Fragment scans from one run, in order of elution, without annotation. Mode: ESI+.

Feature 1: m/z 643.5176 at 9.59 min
<peaks>
262.2379	65
263.2420	13
280.2495	24
500.4788	100
501.4827	37
518.4905	94
519.4939	41
520.5015	13
640.4592	16
641.4700	34
</peaks>

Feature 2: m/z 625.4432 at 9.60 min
<peaks>
369.1954	29
370.1992	6
371.2093	4
393.9634	3
477.9849	6
540.0039	12
558.0145	4
622.0286	100
623.0315	24
625.4426	12
</peaks>

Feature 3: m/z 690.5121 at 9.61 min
<peaks>
374.2952	19
375.2989	3
438.2959	37
439.2993	9
440.2964	3
626.5117	31
627.5150	13
628.5194	3
687.4753	4
690.5114	100
</peaks>

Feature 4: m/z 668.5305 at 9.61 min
<peaks>
108.0177	22
147.9885	12
352.3116	100
353.3144	24
416.3124	31
417.3172	9
540.4731	10
558.4816	10
665.4981	12
666.5056	8
</peaks>

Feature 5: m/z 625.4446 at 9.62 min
<peaks>
369.1950	15
370.1991	4
371.2083	5
477.9837	5
540.0035	13
558.0143	4
622.0289	100
623.0317	25
623.4281	3
625.4407	10
</peaks>

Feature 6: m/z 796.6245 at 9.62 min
<peaks>
104.0758	13
132.0747	5
184.0524	100
185.0555	7
794.6093	3
796.6266	6
</peaks>

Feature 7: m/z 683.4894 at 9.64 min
<peaks>
151.0512	12
163.0520	14
165.0682	22
177.0695	12
203.0878	10
273.1718	12
283.1552	12
301.1676	31
333.1959	100
334.1984	23
</peaks>

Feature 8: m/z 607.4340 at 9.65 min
<peaks>
121.0723	2
303.2156	2
353.2003	2
355.2159	18
356.2205	4
357.2289	2
604.4725	3
605.4188	5
605.4657	4
607.4325	100
</peaks>

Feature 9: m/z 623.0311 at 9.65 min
<peaks>
369.1951	100
370.1993	14
371.2110	13
393.9624	13
455.9817	10
475.9905	13
477.9848	23
540.0046	56
558.0143	18
623.0325	77
</peaks>

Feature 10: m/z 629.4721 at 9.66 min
<peaks>
369.1951	10
370.1981	13
371.2114	37
372.2143	8
373.2234	17
374.2315	5
567.4373	7
626.4456	11
627.4544	57
629.4741	100
</peaks>

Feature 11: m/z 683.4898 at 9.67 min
<peaks>
124.0147	8
163.0520	15
165.0674	22
177.0680	12
203.0873	11
273.1711	12
283.1553	11
301.1673	31
333.1958	100
334.1990	24
</peaks>

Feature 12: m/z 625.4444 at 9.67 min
<peaks>
369.1951	24
370.1986	5
371.2106	15
477.9850	5
540.0038	13
558.0153	4
567.4384	6
622.0290	100
623.0317	24
625.4430	16
</peaks>

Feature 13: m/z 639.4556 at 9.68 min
<peaks>
262.2391	33
280.2496	13
353.1994	18
383.2120	25
385.2294	12
500.4784	43
518.4905	48
581.4552	19
637.4457	28
639.4565	100
</peaks>

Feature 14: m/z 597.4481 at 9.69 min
<peaks>
339.1832	23
340.1868	5
341.1986	18
342.2012	4
343.2132	3
345.2312	1
537.4243	2
595.4329	68
597.4480	100
</peaks>

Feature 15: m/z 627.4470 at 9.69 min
<peaks>
339.1818	4
369.1960	10
371.2101	12
372.2147	3
373.2258	13
567.4372	16
568.4393	7
624.5220	3
625.4445	18
627.4418	100
</peaks>

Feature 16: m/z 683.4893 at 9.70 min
<peaks>
124.0146	7
163.0521	12
165.0682	20
177.0695	14
203.0876	12
273.1717	10
283.1570	11
301.1679	27
333.1952	100
334.1992	21
</peaks>

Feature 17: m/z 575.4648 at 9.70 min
<peaks>
107.0543	27
121.0732	30
135.0898	42
179.0846	45
317.1980	35
319.2163	34
323.1880	26
325.2053	25
572.4342	25
573.4448	100
</peaks>

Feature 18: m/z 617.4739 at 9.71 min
<peaks>
301.2018	7
359.2098	15
361.2263	23
362.2296	5
540.0029	10
557.4523	14
558.4572	5
614.4487	8
615.4596	66
617.4741	100
</peaks>

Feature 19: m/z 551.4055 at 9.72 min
<peaks>
133.0738	1
161.1101	1
268.2884	1
296.3216	2
299.1852	3
323.1874	7
324.1940	1
325.2066	1
549.3897	2
551.4052	100
</peaks>

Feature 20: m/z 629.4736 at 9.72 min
<peaks>
325.2029	4
371.2107	12
373.2267	21
374.2321	5
567.4360	17
568.4413	7
569.4500	3
626.4465	7
627.4518	47
629.4735	100
</peaks>

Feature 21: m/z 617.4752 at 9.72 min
<peaks>
359.2108	23
361.2268	26
477.9839	6
540.0031	16
557.4518	14
558.0146	6
558.4559	8
614.4529	11
615.4596	92
617.4747	100
</peaks>

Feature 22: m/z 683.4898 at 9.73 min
<peaks>
151.0502	10
163.0522	21
165.0686	24
177.0687	11
203.0863	11
273.1704	14
283.1563	13
301.1685	31
333.1960	100
334.2001	21
</peaks>

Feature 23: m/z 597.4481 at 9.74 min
<peaks>
339.1833	8
340.1882	2
341.1991	31
342.2032	8
343.2135	6
344.2192	1
345.2307	1
594.4185	1
595.4331	43
597.4484	100
</peaks>

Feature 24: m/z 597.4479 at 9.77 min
<peaks>
339.1827	12
340.1869	3
341.1992	32
342.2028	7
343.2133	6
594.4154	2
595.4324	85
597.4481	100
</peaks>

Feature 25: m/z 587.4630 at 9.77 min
<peaks>
301.2004	2
329.1985	8
329.2484	2
330.2035	3
331.2152	17
332.2183	4
557.4556	4
584.4365	6
585.4471	55
587.4630	100
</peaks>

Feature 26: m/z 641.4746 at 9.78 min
<peaks>
262.2383	18
356.1865	14
385.2264	32
500.4786	27
518.4895	27
579.4357	17
581.4530	29
583.4653	11
639.4575	56
641.4734	100
</peaks>

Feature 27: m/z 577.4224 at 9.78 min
<peaks>
121.0739	3
149.0707	3
319.2129	7
323.1873	21
324.1901	4
325.2030	13
574.4461	7
575.4105	14
575.4613	22
577.4214	100
</peaks>

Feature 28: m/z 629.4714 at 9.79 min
<peaks>
323.1877	4
325.2032	5
371.2109	19
373.2265	53
374.2309	11
567.4384	7
626.4495	8
626.5303	6
627.4537	69
629.4725	100
</peaks>

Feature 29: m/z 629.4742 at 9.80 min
<peaks>
323.1877	5
325.2011	6
341.2000	5
371.2116	21
373.2267	58
374.2297	10
567.4359	9
626.4476	9
627.4506	85
629.4720	100
</peaks>

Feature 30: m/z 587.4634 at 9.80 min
<peaks>
109.0710	1
157.0782	1
329.1977	6
331.2144	14
332.2180	5
557.4534	2
558.4529	1
584.4348	3
585.4460	27
587.4635	100
</peaks>

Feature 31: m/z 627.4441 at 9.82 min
<peaks>
323.1866	4
369.1951	6
371.2127	13
373.2257	8
567.4370	4
624.4376	3
624.5170	6
625.4445	16
625.5198	3
627.4427	100
</peaks>

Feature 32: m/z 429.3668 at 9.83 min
<peaks>
149.0710	10
163.0891	16
165.0679	100
166.0704	12
175.0882	6
177.0695	16
191.0871	12
205.1024	14
219.1208	7
429.3675	14
</peaks>

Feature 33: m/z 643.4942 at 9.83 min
<peaks>
339.2896	13
385.2276	20
387.2430	17
500.4793	16
518.4886	19
581.4535	27
583.4676	16
640.4770	32
641.4758	100
643.4888	84
</peaks>

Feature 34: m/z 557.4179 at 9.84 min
<peaks>
95.0531	10
109.0693	10
121.0724	9
161.1084	9
173.1099	11
260.2225	18
299.1867	13
301.2036	25
554.4265	16
555.4368	100
</peaks>

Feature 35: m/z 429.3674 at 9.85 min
<peaks>
137.0700	6
149.0713	13
163.0884	19
165.0679	100
166.0720	11
177.0692	17
191.0862	18
205.1031	15
219.1191	9
429.3671	12
</peaks>

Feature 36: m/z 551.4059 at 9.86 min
<peaks>
119.0575	1
262.2382	9
263.2455	1
296.3183	2
299.1856	2
323.1886	6
324.1889	2
325.2027	1
549.3868	2
551.4052	100
</peaks>

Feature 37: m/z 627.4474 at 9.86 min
<peaks>
325.2010	14
369.1934	49
370.1971	15
371.2106	49
372.2137	15
373.2263	50
567.4385	19
624.0310	16
624.5187	17
625.4412	100
</peaks>

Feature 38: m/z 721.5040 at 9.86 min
<peaks>
184.0520	13
315.2189	10
465.2568	42
466.2609	14
569.4514	37
570.4568	13
571.4701	100
572.4716	33
719.4881	35
721.5020	93
</peaks>

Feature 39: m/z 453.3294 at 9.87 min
<peaks>
123.0521	7
181.0604	7
187.0161	100
188.0169	12
223.0754	6
251.1124	5
393.1797	5
451.2014	10
451.2529	9
453.3300	14
</peaks>

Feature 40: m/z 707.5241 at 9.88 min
<peaks>
377.2035	1
449.2622	4
450.2658	2
451.2778	25
452.2812	9
453.2853	1
571.4671	1
633.4501	1
705.5084	25
707.5237	100
</peaks>

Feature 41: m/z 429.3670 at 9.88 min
<peaks>
149.0709	11
163.0881	14
165.0679	100
166.0712	9
175.0894	7
177.0688	16
191.0869	17
205.1023	16
219.1211	7
429.3682	14
</peaks>

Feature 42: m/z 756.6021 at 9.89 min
<peaks>
184.0519	10
259.2271	14
276.2549	100
277.2599	19
300.2774	17
396.3416	14
558.5236	31
559.5261	13
576.5343	16
738.5920	10
</peaks>

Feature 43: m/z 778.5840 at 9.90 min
<peaks>
184.0525	7
381.1967	1
451.2742	2
639.5352	3
707.5226	14
708.5255	9
709.5273	3
775.4995	4
776.4905	2
778.5847	100
</peaks>

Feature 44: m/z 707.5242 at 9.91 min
<peaks>
377.1992	3
449.2614	8
450.2653	3
451.2767	28
452.2799	9
605.4551	1
633.4511	3
634.4505	1
705.5079	43
707.5231	100
</peaks>

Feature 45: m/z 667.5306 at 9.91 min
<peaks>
135.0904	14
137.0333	100
175.0531	18
177.0688	28
189.0719	27
203.0867	20
271.1548	15
411.2844	43
412.2870	14
665.5085	18
</peaks>

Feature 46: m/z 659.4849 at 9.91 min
<peaks>
343.2135	8
355.2159	5
403.2394	10
539.4431	9
599.4642	40
600.4671	18
601.4736	4
656.4595	5
657.4711	16
659.4827	100
</peaks>

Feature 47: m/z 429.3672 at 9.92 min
<peaks>
149.0707	11
163.0884	19
165.0680	100
166.0720	8
175.0902	6
177.0690	14
191.0862	15
205.1026	15
219.1205	11
429.3658	16
</peaks>

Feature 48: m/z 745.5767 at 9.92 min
<peaks>
137.0339	9
184.0523	100
185.0554	6
353.2958	3
411.2835	4
438.2968	5
603.5372	3
678.5446	3
742.5439	14
743.5488	11
</peaks>

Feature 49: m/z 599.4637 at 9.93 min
<peaks>
340.1850	1
341.1987	7
342.2030	2
343.2144	23
344.2173	6
345.2284	2
581.4528	1
596.4371	5
597.4479	32
599.4638	100
</peaks>

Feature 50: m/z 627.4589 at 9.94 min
<peaks>
369.1953	11
370.1990	3
371.2110	16
372.2130	4
373.2253	6
569.4492	2
624.4385	2
624.5118	2
625.4445	17
627.4594	100
</peaks>

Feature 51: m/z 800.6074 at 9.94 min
<peaks>
86.0622	2
104.0761	16
132.0746	7
184.0523	36
185.0556	5
797.5223	1
797.6341	4
798.6302	2
798.6667	2
800.6068	100
</peaks>

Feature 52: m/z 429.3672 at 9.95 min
<peaks>
149.0712	12
163.0885	20
165.0686	100
166.0710	9
177.0690	22
191.0868	19
205.1031	21
219.1201	16
427.2943	6
429.3654	16
</peaks>

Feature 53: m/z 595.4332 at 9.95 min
<peaks>
337.1656	5
339.1836	23
340.1880	6
341.1985	38
342.2033	8
343.2148	73
344.2148	4
592.5019	4
593.4210	20
595.4329	100
</peaks>

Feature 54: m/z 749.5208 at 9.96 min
<peaks>
184.0529	4
313.2622	2
361.2652	2
493.2739	6
494.2760	2
497.3064	14
498.3076	4
746.5954	1
747.5297	1
749.5204	100
</peaks>

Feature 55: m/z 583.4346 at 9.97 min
<peaks>
325.2028	12
326.2071	4
327.2195	16
328.2220	4
329.1975	5
355.2161	10
356.2183	3
580.4414	47
581.4509	61
583.4349	100
</peaks>

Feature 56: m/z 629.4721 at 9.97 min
<peaks>
325.2025	5
371.2114	10
372.2142	3
373.2248	17
374.2335	4
567.4366	4
626.4484	4
626.5315	4
627.4598	56
629.4738	100
</peaks>

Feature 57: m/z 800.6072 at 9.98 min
<peaks>
104.0766	17
132.0750	7
178.0873	2
184.0520	34
185.0541	3
472.3561	1
797.5272	1
797.6437	4
798.6554	2
800.6068	100
</peaks>

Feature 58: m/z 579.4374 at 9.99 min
<peaks>
121.0727	3
133.0731	3
147.0914	3
323.1874	22
324.1906	6
325.2032	15
327.2196	6
576.4636	7
577.4211	77
579.4366	100
</peaks>

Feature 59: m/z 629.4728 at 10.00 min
<peaks>
325.2007	5
371.2101	13
372.2154	4
373.2274	17
374.2299	5
567.4374	4
626.4467	6
626.5382	3
627.4591	72
629.4734	100
</peaks>

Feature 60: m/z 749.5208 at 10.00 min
<peaks>
184.0519	53
325.2027	9
361.2637	17
392.2873	9
497.3045	19
581.4522	24
582.4547	10
746.5867	17
747.5154	16
749.5244	100
</peaks>

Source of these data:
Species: Lobophytum sp.
Acquired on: maXis
Run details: material: soft coral extract
Study: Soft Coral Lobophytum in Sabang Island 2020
